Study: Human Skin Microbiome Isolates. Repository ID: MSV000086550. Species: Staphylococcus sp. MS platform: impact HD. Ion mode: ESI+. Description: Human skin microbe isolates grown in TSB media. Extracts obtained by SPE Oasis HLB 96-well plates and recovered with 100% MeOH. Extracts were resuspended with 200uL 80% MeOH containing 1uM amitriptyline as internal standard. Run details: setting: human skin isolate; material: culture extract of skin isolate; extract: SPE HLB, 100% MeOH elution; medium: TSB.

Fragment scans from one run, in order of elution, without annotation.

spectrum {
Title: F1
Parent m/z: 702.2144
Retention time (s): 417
429.0834 : 15.4, 371.0898 : 16.5, 360.0185 : 17.6, 359.0187 : 42.8, 357.0585 : 20.9,
356.0608 : 29.1, 355.0604 : 100.0, 341.0084 : 11.7, 300.0511 : 14.0, 299.0488 : 52.6,
297.0682 : 10.7, 284.9951 : 36.9, 281.0359 : 10.0, 266.9857 : 11.6, 225.0247 : 23.9,
223.0451 : 47.2, 167.0319 : 10.3, 149.0184 : 11.3
}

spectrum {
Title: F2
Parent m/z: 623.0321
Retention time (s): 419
623.0313 : 76.8, 558.0151 : 31.7, 541.0069 : 8.8, 540.0039 : 100.0, 477.9854 : 38.2,
475.9903 : 22.4, 457.9793 : 6.2, 455.9824 : 20.6, 415.9655 : 12.6, 413.9706 : 15.1,
393.9634 : 24.1, 373.9554 : 4.4, 353.9468 : 4.8, 351.9502 : 9.4, 331.9427 : 10.7,
290.9139 : 4.9, 289.9286 : 7.8, 269.9221 : 5.0
}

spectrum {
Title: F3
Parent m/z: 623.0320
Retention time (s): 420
623.0319 : 76.6, 558.0151 : 32.0, 541.0069 : 9.7, 540.0042 : 100.0, 477.9853 : 34.5,
475.9886 : 21.7, 457.9781 : 7.7, 455.9829 : 21.1, 415.9659 : 14.0, 413.9715 : 14.4,
395.9588 : 4.3, 393.9628 : 23.8, 353.9471 : 4.2, 351.9499 : 8.5, 331.9436 : 13.0,
291.9240 : 4.2, 290.9137 : 4.6, 289.9296 : 6.6
}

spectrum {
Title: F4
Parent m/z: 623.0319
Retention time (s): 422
623.0312 : 77.0, 558.0148 : 31.4, 541.0062 : 10.0, 540.0038 : 100.0, 477.9852 : 37.3,
475.9897 : 22.9, 457.9792 : 6.5, 455.9822 : 20.3, 415.9656 : 13.1, 413.9693 : 14.9,
393.9624 : 22.1, 353.9455 : 4.5, 351.9501 : 8.3, 331.9430 : 12.5, 291.9258 : 4.4,
289.9296 : 6.3, 287.9334 : 4.1, 269.9215 : 4.0
}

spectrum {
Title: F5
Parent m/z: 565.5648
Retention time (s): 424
565.5613 : 5.6, 563.3674 : 2.0, 329.3328 : 1.7, 328.3286 : 6.3, 327.3257 : 22.5,
313.2614 : 1.8, 312.3097 : 5.5, 311.2991 : 15.3, 310.2984 : 84.1, 309.3140 : 18.2,
300.2955 : 4.0, 299.2938 : 22.3, 284.2754 : 3.5, 283.2688 : 24.4, 282.2651 : 100.0,
281.2816 : 15.5
}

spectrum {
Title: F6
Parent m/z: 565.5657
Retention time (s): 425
565.5658 : 2.5, 562.3939 : 1.4, 328.3278 : 4.3, 327.3267 : 23.7, 312.3116 : 5.3,
311.3007 : 30.9, 310.2983 : 89.4, 309.3156 : 12.7, 300.2955 : 3.6, 299.2934 : 18.2,
284.8045 : 1.5, 284.2771 : 4.8, 283.2682 : 23.3, 282.2655 : 100.0, 281.2796 : 13.7,
108.0551 : 1.4
}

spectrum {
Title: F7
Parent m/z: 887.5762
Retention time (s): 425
887.5752 : 100.0, 885.5618 : 0.6, 725.5062 : 0.5, 647.3524 : 0.9, 646.3469 : 3.2,
645.3449 : 11.4, 524.4728 : 0.7, 405.1296 : 0.6, 300.2524 : 1.2, 299.2450 : 2.0,
171.0381 : 0.5
}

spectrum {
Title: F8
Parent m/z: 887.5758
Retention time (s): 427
887.5757 : 100.0, 647.3547 : 1.1, 646.3517 : 3.2, 645.3453 : 11.8, 524.4728 : 1.0,
300.2486 : 1.2, 299.2456 : 2.1
}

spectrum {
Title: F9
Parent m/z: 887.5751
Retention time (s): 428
887.5754 : 100.0, 647.3516 : 0.6, 646.3494 : 4.4, 645.3478 : 13.4, 524.4705 : 1.0,
300.2499 : 1.0, 299.2467 : 2.5, 145.0222 : 0.8
}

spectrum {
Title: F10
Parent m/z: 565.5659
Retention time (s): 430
565.5636 : 5.4, 563.3839 : 1.2, 548.5561 : 1.1, 328.3289 : 7.4, 327.3266 : 15.7,
312.3081 : 4.4, 311.3022 : 22.4, 310.2986 : 99.2, 309.3140 : 17.9, 300.2955 : 3.5,
299.2925 : 18.1, 284.2718 : 2.5, 283.2680 : 21.8, 282.2652 : 100.0, 281.2812 : 16.6
}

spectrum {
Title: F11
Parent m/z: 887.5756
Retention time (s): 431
887.5759 : 100.0, 646.3442 : 2.4, 645.3470 : 11.5, 524.4800 : 0.7, 365.0987 : 0.8,
300.2473 : 1.4, 299.2462 : 1.8
}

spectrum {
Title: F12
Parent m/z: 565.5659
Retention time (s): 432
565.5665 : 7.5, 548.5558 : 1.1, 328.3281 : 4.3, 327.3252 : 19.5, 312.3106 : 2.8,
311.3003 : 21.3, 310.2988 : 100.0, 309.3145 : 19.5, 300.2953 : 6.3, 299.2926 : 19.1,
284.2728 : 2.4, 283.2683 : 19.5, 282.2647 : 99.3, 281.2803 : 15.4
}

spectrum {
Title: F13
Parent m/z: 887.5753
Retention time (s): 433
887.5757 : 100.0, 647.3598 : 0.5, 646.3531 : 4.4, 645.3468 : 10.5, 631.3336 : 0.6,
524.4704 : 1.1, 300.2480 : 1.5, 299.2491 : 1.5
}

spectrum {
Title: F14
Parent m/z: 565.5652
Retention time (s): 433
565.5677 : 3.4, 328.3287 : 6.1, 327.3253 : 17.7, 312.3035 : 3.0, 311.3013 : 23.1,
310.2984 : 92.3, 309.3145 : 13.1, 300.2968 : 4.6, 299.2924 : 17.7, 284.2771 : 1.3,
283.2688 : 22.0, 282.2652 : 100.0, 281.2805 : 15.7
}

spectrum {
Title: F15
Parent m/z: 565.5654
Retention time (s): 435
565.5643 : 5.3, 328.3293 : 5.4, 327.3262 : 18.3, 312.3055 : 2.7, 311.3009 : 24.0,
310.2982 : 98.4, 309.3142 : 18.4, 300.2942 : 4.0, 299.2918 : 17.8, 284.2722 : 2.6,
283.2692 : 21.6, 282.2654 : 100.0, 281.2816 : 19.4
}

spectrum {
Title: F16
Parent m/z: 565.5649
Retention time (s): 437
565.5640 : 4.3, 328.3292 : 5.5, 327.3252 : 15.1, 312.3118 : 2.8, 311.3013 : 23.7,
310.2984 : 97.3, 309.3144 : 15.2, 300.2946 : 4.6, 299.2931 : 14.4, 284.2727 : 2.6,
283.2683 : 23.1, 282.2653 : 100.0, 281.2805 : 14.7
}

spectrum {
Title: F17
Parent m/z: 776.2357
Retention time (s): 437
429.0827 : 26.7, 372.0927 : 10.6, 371.0925 : 33.6, 361.0172 : 12.8, 360.0240 : 15.1,
359.0188 : 41.7, 357.0580 : 20.0, 356.0599 : 32.5, 355.0597 : 100.0, 341.0056 : 11.0,
301.0472 : 12.4, 300.0497 : 11.2, 299.0490 : 47.3, 284.9973 : 26.3, 225.0257 : 12.0,
223.0445 : 34.7, 167.0305 : 9.0, 149.0176 : 10.1
}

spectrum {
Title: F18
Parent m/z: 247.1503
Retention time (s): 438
166.0936 : 2.1, 165.0881 : 6.2, 154.0468 : 12.9, 153.0396 : 5.1, 149.0635 : 2.1,
148.0600 : 27.6, 125.0597 : 7.0, 124.0575 : 100.0, 120.0506 : 11.3, 107.0284 : 7.4,
103.0220 : 2.4, 98.0265 : 3.4, 83.0245 : 4.0, 70.0285 : 2.7
}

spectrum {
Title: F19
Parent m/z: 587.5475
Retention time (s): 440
587.5475 : 100.0, 558.0232 : 5.3, 393.9641 : 1.1
}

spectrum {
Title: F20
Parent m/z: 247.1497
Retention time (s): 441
189.0941 : 2.5, 172.0899 : 4.2, 165.0889 : 3.7, 154.0475 : 8.3, 153.0370 : 1.8,
148.0597 : 26.3, 125.0612 : 6.5, 124.0575 : 100.0, 120.0506 : 12.2, 107.0290 : 9.0,
103.0219 : 2.4, 98.0261 : 2.1, 83.0239 : 3.2, 70.0254 : 2.3
}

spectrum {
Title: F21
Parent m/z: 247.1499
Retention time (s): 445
189.0898 : 2.3, 172.0883 : 1.9, 165.0883 : 7.7, 154.0467 : 7.0, 153.0383 : 2.3,
149.0636 : 2.5, 148.0602 : 20.8, 125.0599 : 6.5, 124.0571 : 100.0, 120.0509 : 11.6,
107.0282 : 12.1, 103.0199 : 2.1, 98.0263 : 5.4, 83.0253 : 5.0, 70.0266 : 3.3
}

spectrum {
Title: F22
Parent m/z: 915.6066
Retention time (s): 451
915.6064 : 100.0, 767.4842 : 0.7, 674.3771 : 1.9, 673.3730 : 3.2, 647.3584 : 1.0,
646.3470 : 1.7, 645.3477 : 6.8, 553.5104 : 0.8, 552.5028 : 2.6, 551.5135 : 0.7,
329.2826 : 0.8, 327.2770 : 0.7, 299.2447 : 1.4, 194.9810 : 1.3
}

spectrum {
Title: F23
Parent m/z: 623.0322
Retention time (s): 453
623.0325 : 81.1, 558.0154 : 33.9, 541.0060 : 9.2, 540.0038 : 100.0, 477.9843 : 40.9,
475.9899 : 23.5, 457.9780 : 7.2, 455.9819 : 21.0, 415.9669 : 15.8, 413.9701 : 17.0,
395.9590 : 6.2, 393.9630 : 25.4, 391.9703 : 4.7, 351.9508 : 10.4, 333.9397 : 4.7,
331.9433 : 13.1, 289.9299 : 8.3, 269.9227 : 5.1
}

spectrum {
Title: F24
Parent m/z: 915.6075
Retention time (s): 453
915.6068 : 100.0, 674.3926 : 0.8, 673.3842 : 3.8, 646.3461 : 2.3, 645.3470 : 5.3,
552.5054 : 1.2, 327.2824 : 1.9, 300.2524 : 0.9, 299.2478 : 2.1, 194.9849 : 0.9,
127.0107 : 1.3, 124.0568 : 0.7
}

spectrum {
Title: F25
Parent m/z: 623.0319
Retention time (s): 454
623.0318 : 77.9, 558.0151 : 32.3, 541.0063 : 9.8, 540.0042 : 100.0, 478.9863 : 4.4,
477.9852 : 39.7, 475.9898 : 22.6, 457.9797 : 6.3, 455.9830 : 18.1, 415.9671 : 12.3,
413.9708 : 16.6, 395.9592 : 4.4, 393.9639 : 24.7, 353.9460 : 4.5, 351.9497 : 9.8,
331.9427 : 13.4, 289.9302 : 6.8, 269.9228 : 5.4
}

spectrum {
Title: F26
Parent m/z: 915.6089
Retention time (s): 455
915.6068 : 100.0, 673.3834 : 3.7, 645.3463 : 10.5, 194.9840 : 3.6
}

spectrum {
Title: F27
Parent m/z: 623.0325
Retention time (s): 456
623.0314 : 78.7, 558.0154 : 33.2, 541.0061 : 10.5, 540.0038 : 100.0, 477.9859 : 37.1,
475.9896 : 22.3, 457.9795 : 7.1, 455.9822 : 21.6, 415.9649 : 16.8, 413.9699 : 15.5,
393.9624 : 27.9, 353.9465 : 5.9, 351.9500 : 10.2, 331.9425 : 11.7, 329.9449 : 4.7,
311.9354 : 4.7, 289.9292 : 7.2, 269.9218 : 6.6
}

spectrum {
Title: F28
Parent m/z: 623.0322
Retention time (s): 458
623.0323 : 79.2, 558.0145 : 36.0, 541.0065 : 9.2, 540.0043 : 100.0, 477.9848 : 40.5,
475.9901 : 25.8, 457.9781 : 8.4, 455.9818 : 20.9, 415.9663 : 16.3, 413.9710 : 17.5,
395.9601 : 5.5, 393.9622 : 26.1, 373.9557 : 5.5, 351.9510 : 10.2, 331.9426 : 14.2,
291.9263 : 6.1, 289.9280 : 9.2, 269.9210 : 6.9
}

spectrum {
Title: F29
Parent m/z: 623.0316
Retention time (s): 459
623.0317 : 71.7, 558.0153 : 33.2, 541.0059 : 9.0, 540.0035 : 100.0, 477.9851 : 36.3,
475.9898 : 23.1, 457.9790 : 7.1, 455.9821 : 21.2, 415.9664 : 13.3, 413.9700 : 14.7,
395.9588 : 4.8, 393.9631 : 23.4, 373.9547 : 4.7, 353.9451 : 4.9, 351.9522 : 8.2,
331.9436 : 12.8, 289.9304 : 7.7, 125.9626 : 5.3
}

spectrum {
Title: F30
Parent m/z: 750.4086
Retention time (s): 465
750.4073 : 1.7, 713.4225 : 1.7, 713.3837 : 1.5, 712.3846 : 21.9, 711.3812 : 55.4,
710.3890 : 44.8, 709.3820 : 100.0, 695.3428 : 1.7, 693.3487 : 3.5, 653.3171 : 1.8,
576.5063 : 2.4, 575.4982 : 3.9, 514.2511 : 2.1, 513.2501 : 3.5, 124.0572 : 5.5,
122.0667 : 3.5, 105.0369 : 2.1
}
